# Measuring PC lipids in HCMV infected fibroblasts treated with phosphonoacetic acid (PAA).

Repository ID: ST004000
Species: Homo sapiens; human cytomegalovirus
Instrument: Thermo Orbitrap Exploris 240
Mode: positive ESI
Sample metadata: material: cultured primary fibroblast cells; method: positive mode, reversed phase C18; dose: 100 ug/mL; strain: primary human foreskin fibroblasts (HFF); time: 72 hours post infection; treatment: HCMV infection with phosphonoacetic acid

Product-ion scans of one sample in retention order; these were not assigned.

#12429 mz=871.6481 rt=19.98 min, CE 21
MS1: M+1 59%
BEGIN PEAKS
137.9203 10.7
177.0087 8.4
209.2013 100.0
258.2242 8.8
413.9549 8.9
520.9029 9.8
594.5146 8.4
657.2051 10.4
736.1133 9.2
END PEAKS

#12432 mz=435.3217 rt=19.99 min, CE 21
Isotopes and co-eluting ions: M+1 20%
BEGIN PEAKS
203.0850 100.0
222.8664 19.5
316.3796 16.9
322.8074 18.2
435.3262 82.8
END PEAKS

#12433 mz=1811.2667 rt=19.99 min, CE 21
BEGIN PEAKS
176.1807 82.3
235.3631 81.5
244.0673 100.0
311.0424 79.8
376.7693 89.2
1420.3789 92.3
END PEAKS

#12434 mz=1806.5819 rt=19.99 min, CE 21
BEGIN PEAKS
153.1106 69.9
188.4683 77.3
253.0205 79.8
337.2660 79.1
473.4481 85.6
1169.8066 100.0
END PEAKS

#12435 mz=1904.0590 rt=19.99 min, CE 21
BEGIN PEAKS
196.1979 81.2
338.5159 85.6
888.6646 92.9
926.7619 87.0
966.4437 85.3
1457.1996 100.0
END PEAKS

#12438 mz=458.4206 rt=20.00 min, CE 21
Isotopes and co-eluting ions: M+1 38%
BEGIN PEAKS
55.4211 53.9
68.3018 66.3
88.1119 100.0
88.6343 53.5
91.9178 66.7
106.7649 53.2
137.6415 54.9
173.8740 58.1
241.5189 57.9
261.6740 55.8
END PEAKS

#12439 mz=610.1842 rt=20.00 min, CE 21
BEGIN PEAKS
74.0964 17.5
104.9549 12.8
221.0849 16.6
239.0955 14.7
299.0619 17.5
355.0711 89.9
415.0329 13.0
451.6741 12.4
537.5356 14.6
610.1838 100.0
END PEAKS

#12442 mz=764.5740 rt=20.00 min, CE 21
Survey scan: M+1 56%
BEGIN PEAKS
102.1276 100.0
764.5737 37.7
END PEAKS

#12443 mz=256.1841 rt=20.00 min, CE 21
BEGIN PEAKS
125.1071 0.6
157.0793 0.5
194.0092 4.1
256.1840 100.0
END PEAKS

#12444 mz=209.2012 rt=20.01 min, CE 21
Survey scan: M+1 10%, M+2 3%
BEGIN PEAKS
149.0233 3.6
209.2011 100.0
END PEAKS

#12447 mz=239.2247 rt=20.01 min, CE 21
BEGIN PEAKS
89.0598 8.6
102.1277 100.0
133.0862 8.8
202.7651 7.6
END PEAKS

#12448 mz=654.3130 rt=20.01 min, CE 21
BEGIN PEAKS
88.1121 100.0
154.9887 15.6
158.9637 17.3
279.0978 15.2
369.2529 15.5
401.2107 17.4
428.7829 16.6
END PEAKS
